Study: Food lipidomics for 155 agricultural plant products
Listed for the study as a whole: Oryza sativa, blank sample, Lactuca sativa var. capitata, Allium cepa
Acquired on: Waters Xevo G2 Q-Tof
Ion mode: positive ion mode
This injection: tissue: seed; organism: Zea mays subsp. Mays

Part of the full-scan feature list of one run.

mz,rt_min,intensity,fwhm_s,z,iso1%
1149.890,10.52,5.4e2,7,-,-
371.320,10.53,7.6e2,9,-,-
952.848,10.53,6.2e2,12,-,-
951.830,10.54,9.7e2,6,-,-
169.086,10.56,1.0e3,28,-,-
171.102,10.56,7.0e2,19,-,-
182.194,10.56,6.7e2,7,-,-
427.375,10.58,1.6e3,15,-,-
977.847,10.58,9.9e2,6,-,-
166.958,10.58,7.0e2,17,-,-
914.834,10.58,6.3e2,5,-,-
123.082,10.58,6.1e2,25,-,-
444.399,10.58,6.1e2,9,-,-
149.930,10.60,1.7e3,9,-,-
949.891,10.62,2.1e3,11,1,28
1156.022,10.62,1.1e3,7,1,47
956.802,10.62,1.1e3,7,-,-
1155.051,10.62,1.0e3,7,-,-
1011.911,10.62,8.5e2,7,-,-
957.825,10.62,7.0e2,7,-,-
183.102,10.64,1.1e3,28,-,-
1181.040,10.65,1.4e3,9,1,81
691.524,10.65,1.0e3,8,-,-
190.958,10.67,1.5e3,60,-,-
899.803,10.67,7.0e2,13,-,-
151.092,10.67,5.4e2,6,-,-
420.321,10.69,1.4e3,13,-,-
989.931,10.69,1.1e3,5,-,-
715.507,10.69,9.4e2,9,-,-
716.516,10.69,9.2e2,25,-,-
195.123,10.69,7.8e2,41,-,-
1032.938,10.69,5.6e2,10,-,-
149.025,10.70,1.7e3,39,-,-
964.917,10.70,1.5e3,9,-,-
293.179,10.70,7.2e2,5,-,-
211.135,10.70,6.7e2,16,-,-
1076.983,10.71,1.1e3,11,-,-
902.825,10.71,9.2e2,8,-,-
444.407,10.71,6.5e2,8,-,-
1090.990,10.71,6.0e2,7,-,-
1031.914,10.73,1.3e3,6,-,-
1003.869,10.73,9.0e2,8,-,-
155.111,10.73,7.0e2,4,-,-
964.885,10.74,1.5e3,6,-,-
193.124,10.74,6.3e2,4,-,-
898.784,10.75,1.1e3,31,-,-
1004.922,10.75,9.0e2,7,-,-
309.223,10.75,6.9e2,12,-,-
902.808,10.76,1.2e3,8,-,-
960.736,10.76,9.2e2,6,-,-
167.034,10.76,6.2e2,7,-,-
960.664,10.76,6.2e2,6,-,-
237.175,10.76,5.5e2,23,-,-
784.569,10.76,5.5e2,7,-,-
102.094,10.77,6.8e2,5,-,-
1004.901,10.77,6.8e2,5,-,-
130.160,10.77,6.4e2,4,-,-
157.089,10.77,5.8e2,6,-,-
149.935,10.79,1.5e3,7,-,-
922.900,10.79,1.2e3,9,-,-
961.788,10.79,9.8e2,6,-,-
1014.936,10.80,8.8e2,6,-,-
691.495,10.80,8.7e2,4,-,-
961.037,10.80,6.4e2,7,-,-
1012.909,10.82,1.6e3,5,-,-
449.334,10.82,1.1e3,21,-,-
1103.991,10.83,6.7e2,4,1,64
990.941,10.84,9.7e2,8,-,-
987.780,10.84,6.9e2,6,-,-
987.696,10.84,5.6e2,6,-,-
1008.835,10.86,2.0e3,9,-,-
922.863,10.86,8.3e2,8,1,94
207.159,10.86,7.9e2,10,-,-
903.821,10.86,7.5e2,4,-,-
101.059,10.86,5.5e2,11,-,-
195.124,10.86,5.4e2,9,-,-
922.878,10.87,8.8e2,6,-,-
1131.022,10.87,6.3e2,8,-,-
485.425,10.89,7.7e2,6,-,-
183.099,10.90,9.8e2,2,-,-
237.166,10.90,6.8e2,8,-,-
213.112,10.90,6.2e2,5,-,-
280.164,10.90,1.0e3,4,-,-
449.341,10.90,7.1e2,14,-,-
902.806,10.90,6.5e2,4,-,-
444.392,10.90,5.8e2,5,-,-
715.518,10.90,5.6e2,3,-,-
111.093,10.90,5.6e2,11,-,-
1000.919,10.91,1.0e3,3,-,-
901.791,10.91,7.9e2,7,-,-
114.092,10.91,5.8e2,7,-,-
169.087,10.93,1.1e3,20,-,-
338.334,10.93,6.9e2,8,-,-
996.852,10.93,6.0e2,3,-,-
157.088,10.93,5.8e2,7,-,-
371.315,10.94,9.3e2,18,-,-
1158.050,10.94,5.5e2,5,-,-
872.761,10.95,8.4e2,4,-,-
428.383,10.95,6.1e2,3,-,-
902.816,10.96,1.2e3,4,-,-
874.778,10.96,1.0e3,5,-,-
449.329,10.96,6.1e2,7,-,-
197.116,10.97,7.2e2,6,-,-
444.415,10.98,7.5e2,4,-,-
1055.972,10.98,7.5e2,5,-,-
979.857,10.98,7.5e2,7,-,-
171.102,10.98,6.6e2,7,-,-
691.511,10.98,6.6e2,12,-,-
1184.060,10.98,6.1e2,4,1,73
900.793,10.99,2.0e3,8,-,-
1054.953,10.99,2.0e3,5,-,-
876.797,10.99,1.6e3,7,-,-
420.314,10.99,1.4e3,5,-,-
901.811,10.99,1.4e3,5,-,-
875.792,10.99,1.2e3,3,-,-
267.153,10.99,1.1e3,6,-,-
899.780,10.99,1.0e3,4,-,-
904.838,10.99,1.0e3,3,-,-
227.128,10.99,9.1e2,2,-,-
873.776,10.99,8.4e2,5,-,-
1034.855,10.99,7.6e2,6,-,-
1183.039,10.99,7.6e2,3,-,-
1026.953,10.99,6.9e2,4,-,-
393.291,11.00,8.5e2,8,-,-
782.713,11.00,5.9e2,3,-,-
852.790,11.00,5.7e2,3,-,-
948.906,11.01,1.2e3,2,-,-
384.348,11.01,5.9e2,4,-,-
309.229,11.02,8.4e2,5,-,-
517.305,11.02,6.0e2,11,-,-
1183.064,11.02,5.7e2,5,-,-
898.775,11.03,1.6e3,20,-,-
213.114,11.03,6.1e2,8,-,-
427.380,11.03,2.1e3,10,-,-
979.868,11.03,1.1e3,6,1,75
151.098,11.05,1.3e3,16,-,-
171.149,11.05,1.2e3,7,-,-
716.530,11.05,7.2e2,4,-,-
156.112,11.05,6.2e2,10,-,-
449.334,11.07,8.3e2,4,-,-
1016.925,11.07,6.8e2,3,-,-
850.773,11.07,5.5e2,2,-,-
279.159,11.08,2.2e3,29,1,27
399.342,11.08,1.7e3,4,-,-
183.100,11.08,1.1e3,12,-,-
227.131,11.08,9.4e2,3,-,-
1014.920,11.08,1.4e3,2,-,-
193.145,11.08,1.3e3,5,-,-
1005.898,11.08,7.7e2,3,-,-
155.102,11.08,6.4e2,4,-,-
195.134,11.08,5.7e2,2,-,-
167.108,11.08,8.1e2,8,-,-
267.143,11.08,7.8e2,6,-,-
1005.878,11.08,7.0e2,3,-,-
980.850,11.08,5.5e2,2,-,-
988.916,11.09,7.8e2,2,-,-
122.126,11.09,7.2e2,3,-,-
874.780,11.09,8.6e2,21,-,-
225.110,11.09,7.1e2,4,-,-
420.320,11.10,1.8e3,17,-,-
188.958,11.10,1.6e3,62,-,-
876.779,11.10,9.0e2,3,-,-
185.116,11.10,6.5e2,5,-,-
715.498,11.10,1.0e3,1,-,-
211.132,11.10,8.8e2,13,-,-
205.086,11.10,8.7e2,2,-,-
207.161,11.10,7.6e2,2,-,-
157.086,11.10,6.1e2,10,-,-
413.266,11.10,5.6e2,11,1,42
977.924,11.11,1.0e3,8,-,-
986.892,11.11,6.7e2,2,-,-
171.103,11.11,6.0e2,4,-,-
225.146,11.11,8.1e2,4,-,-
1041.951,11.11,7.2e2,4,1,57
941.828,11.11,6.9e2,7,-,-
978.915,11.11,6.0e2,5,-,-
195.119,11.12,6.0e2,5,-,-
399.343,11.13,8.7e2,4,-,-
716.519,11.13,7.0e2,9,-,-
902.836,11.13,6.0e2,5,-,-
444.403,11.14,7.3e2,4,-,-
872.770,11.14,7.2e2,4,-,-
229.142,11.14,6.6e2,9,-,-
201.111,11.14,5.6e2,3,-,-
182.188,11.14,5.5e2,4,-,-
195.129,11.15,6.2e2,5,-,-
1006.903,11.15,6.0e2,8,-,-
969.867,11.16,6.1e2,8,-,-
449.310,11.17,8.2e2,6,-,-
338.337,11.17,7.3e2,8,-,-
969.879,11.17,7.2e2,7,-,-
171.145,11.18,1.1e3,7,-,-
903.839,11.18,8.4e2,5,-,-
213.111,11.18,6.2e2,17,-,-
984.866,11.18,5.5e2,5,-,-
205.087,11.18,5.5e2,5,-,-
1011.861,11.22,7.3e2,7,-,-
111.087,11.23,1.0e3,5,-,-
1002.962,11.23,9.2e2,8,-,-
691.499,11.23,8.0e2,8,-,-
262.166,11.25,9.0e2,4,-,-
1059.963,11.25,6.4e2,7,-,-
190.959,11.26,1.4e3,28,-,-
1032.955,11.26,7.9e2,10,-,-
207.158,11.26,5.7e2,8,-,-
902.804,11.27,9.4e2,4,-,-
1105.022,11.27,8.0e2,6,-,-
1106.007,11.27,5.6e2,6,-,-
1010.864,11.29,1.8e3,8,-,-
900.792,11.29,1.1e3,8,-,-
898.794,11.29,9.7e2,6,-,-
255.161,11.29,6.1e2,13,-,-
903.825,11.29,5.7e2,9,-,-
237.172,11.30,6.5e2,3,-,-
1027.952,11.30,6.0e2,5,-,-
183.107,11.31,1.4e3,3,-,-
169.081,11.31,8.5e2,4,-,-
691.513,11.31,6.0e2,6,-,-
149.929,11.32,1.5e3,4,-,-
164.954,11.32,7.6e2,4,-,-
449.335,11.32,7.5e2,9,-,-
384.346,11.33,6.4e2,6,-,-
169.086,11.34,1.2e3,2,-,-
193.145,11.34,1.1e3,12,-,-
195.117,11.34,7.4e2,9,-,-
1004.937,11.34,6.6e2,4,-,-
420.325,11.35,1.2e3,2,-,-
902.819,11.36,1.1e3,22,-,-
399.349,11.36,1.1e3,13,-,-
101.058,11.36,7.2e2,4,-,-
114.091,11.36,6.7e2,3,-,-
950.913,11.36,6.4e2,9,-,-
433.325,11.36,6.1e2,5,-,-
1041.969,11.38,1.6e3,5,-,-
1040.962,11.38,1.1e3,8,-,-
874.786,11.38,8.7e2,6,-,-
267.144,11.38,8.3e2,4,-,-
1042.950,11.38,7.9e2,4,-,-
1028.956,11.39,5.5e2,6,-,-
1019.902,11.40,1.7e3,8,1,76
1035.880,11.40,6.4e2,8,1,74
716.519,11.40,5.7e2,5,-,-
1019.879,11.41,1.0e3,7,1,94
237.150,11.41,9.3e2,4,-,-
119.085,11.41,6.1e2,2,-,-
413.261,11.42,5.8e2,5,-,-
1055.964,11.43,1.2e3,8,1,88
151.097,11.43,1.1e3,18,-,-
111.083,11.43,8.1e2,3,-,-
715.493,11.43,6.9e2,7,-,-
188.959,11.44,1.5e3,13,-,-
123.081,11.44,8.4e2,4,-,-
371.312,11.46,5.8e2,4,-,-
205.087,11.46,1.5e3,3,-,-
169.083,11.47,7.9e2,3,-,-
903.818,11.47,6.8e2,10,-,-
183.099,11.47,6.7e2,3,-,-
1020.914,11.47,6.1e2,3,-,-
293.202,11.47,6.3e2,3,-,-
874.784,11.48,2.0e3,2,-,-
876.795,11.48,1.3e3,2,1,38
873.768,11.48,1.0e3,1,-,-
899.773,11.48,6.2e2,2,-,-
848.775,11.48,6.0e2,4,-,-
1056.954,11.48,6.0e2,2,-,-
714.505,11.48,1.3e3,24,-,-
872.768,11.48,1.1e3,2,-,-
444.403,11.48,9.0e2,5,-,-
874.799,11.48,6.5e2,3,-,-
167.108,11.48,6.0e2,6,-,-
169.086,11.49,1.2e3,7,-,-
901.817,11.49,6.8e2,3,-,-
269.236,11.49,6.4e2,1,-,-
195.123,11.49,6.3e2,2,-,-
183.103,11.49,8.3e2,7,-,-
229.140,11.49,5.9e2,2,-,-
253.145,11.49,5.7e2,4,-,-
449.337,11.50,9.3e2,2,-,-
205.084,11.50,6.0e2,2,-,-
188.956,11.50,1.4e3,2,-,-
157.083,11.50,8.9e2,2,-,-
715.509,11.50,7.4e2,3,-,-
279.160,11.50,2.0e3,24,-,-
1015.966,11.50,1.8e3,2,-,-
900.808,11.50,1.4e3,5,-,-
327.008,11.50,5.8e2,6,-,-
251.185,11.51,2.1e3,29,-,-
428.383,11.51,7.2e2,3,-,-
262.165,11.51,5.6e2,3,-,-
1008.914,11.51,9.0e2,2,-,-
164.958,11.51,8.1e2,4,-,-
832.892,11.51,6.6e2,2,-,-
199.101,11.51,5.5e2,1,-,-
149.024,11.52,1.9e3,29,1,11
690.504,11.52,1.4e3,17,-,-
243.119,11.52,9.8e2,2,-,-
155.099,11.52,7.0e2,1,-,-
107.070,11.52,6.4e2,1,-,-
244.155,11.52,5.8e2,2,-,-
393.291,11.52,5.7e2,12,-,-
205.087,11.52,8.1e2,2,-,-
485.435,11.52,5.8e2,3,-,-
1004.944,11.53,1.6e3,2,1,40
199.168,11.53,7.1e2,1,-,-
157.085,11.53,7.1e2,3,-,-
211.139,11.53,6.1e2,5,-,-
171.103,11.53,5.9e2,2,-,-
279.157,11.53,2.2e3,2,1,22
237.171,11.53,8.9e2,3,-,-
902.826,11.53,9.7e2,2,-,-
245.137,11.53,7.8e2,2,-,-
691.518,11.53,7.0e2,3,-,-
195.128,11.53,5.8e2,2,-,-
262.165,11.53,5.5e2,2,-,-
237.166,11.54,1.3e3,1,-,-
151.101,11.54,6.9e2,3,-,-
899.760,11.54,6.7e2,2,-,-
876.808,11.54,6.4e2,3,-,-
782.560,11.54,5.5e2,1,-,-
902.813,11.54,9.1e2,3,-,-
260.146,11.54,6.2e2,4,-,-
117.091,11.55,8.2e2,2,-,-
832.902,11.55,6.6e2,2,-,-
428.386,11.55,6.5e2,3,-,-
1004.923,11.56,1.1e3,3,-,-
690.523,11.56,8.6e2,4,-,-
874.772,11.56,7.1e2,4,-,-
433.327,11.56,6.6e2,3,-,-
205.082,11.56,6.3e2,1,-,-
115.075,11.56,6.3e2,1,-,-
338.337,11.56,6.0e2,2,-,-
413.266,11.56,6.9e2,6,-,-
185.119,11.56,6.3e2,3,-,-
1007.899,11.56,5.4e2,5,-,-
193.143,11.57,1.3e3,5,-,-
444.401,11.57,1.1e3,4,-,-
898.775,11.57,9.2e2,4,-,-
229.142,11.57,6.1e2,3,-,-
399.346,11.57,1.6e3,30,-,-
171.149,11.57,1.3e3,5,-,-
1042.959,11.57,1.2e3,2,-,-
155.107,11.57,6.6e2,8,-,-
211.135,11.57,1.0e3,4,-,-
444.411,11.57,9.5e2,2,-,-
384.352,11.57,5.4e2,2,-,-
874.793,11.58,6.2e2,5,-,-
205.088,11.58,6.0e2,4,-,-
171.153,11.58,9.2e2,2,-,-
139.050,11.58,8.9e2,2,-,-
1004.955,11.59,1.2e3,5,-,-
327.083,11.59,1.0e3,1,-,-
255.156,11.59,6.1e2,5,-,-
251.188,11.59,1.8e3,2,-,-
199.093,11.59,5.8e2,2,-,-
832.880,11.60,6.6e2,5,-,-
139.112,11.60,5.9e2,2,-,-
267.146,11.60,5.8e2,5,-,-
253.185,11.60,5.6e2,2,-,-
1043.976,11.60,5.4e2,2,-,-
129.103,11.61,1.6e3,21,-,-
338.333,11.61,6.0e2,2,-,-
193.146,11.61,1.2e3,9,-,-
428.377,11.61,7.4e2,3,-,-
225.113,11.61,6.1e2,5,-,-
371.315,11.61,1.2e3,11,-,-
899.795,11.61,7.5e2,7,-,-
696.477,11.61,6.7e2,1,-,-
207.162,11.61,6.5e2,2,-,-
900.792,11.62,1.3e3,2,1,73
716.526,11.62,7.3e2,9,-,-
875.796,11.62,6.9e2,2,-,-
413.260,11.62,1.1e3,2,-,-
1003.988,11.62,6.7e2,2,-,-
400.345,11.62,6.0e2,1,-,-
226.181,11.62,5.6e2,7,-,-
102.090,11.62,5.6e2,3,-,-
874.782,11.63,1.5e3,3,-,-
876.795,11.63,1.2e3,2,-,-
901.815,11.63,7.5e2,3,-,-
903.829,11.63,6.7e2,2,-,-
173.116,11.63,6.1e2,2,-,-
872.776,11.63,5.5e2,4,-,-
227.127,11.63,1.2e3,8,-,-
293.173,11.63,7.9e2,4,-,-
185.121,11.63,7.4e2,3,-,-
420.320,11.64,2.1e3,17,1,20
227.122,11.64,1.0e3,2,-,-
449.340,11.64,9.2e2,4,-,-
441.299,11.64,6.0e2,2,-,-
695.464,11.64,7.7e2,6,-,-
182.192,11.64,5.8e2,4,-,-
400.355,11.64,5.6e2,3,-,-
1040.975,11.64,1.6e3,2,-,-
902.812,11.64,9.8e2,2,-,-
267.147,11.64,7.6e2,2,-,-
213.113,11.64,5.5e2,3,-,-
171.097,11.65,6.4e2,3,-,-
267.161,11.65,5.8e2,2,-,-
1040.960,11.65,1.1e3,2,-,-
185.114,11.65,9.4e2,2,-,-
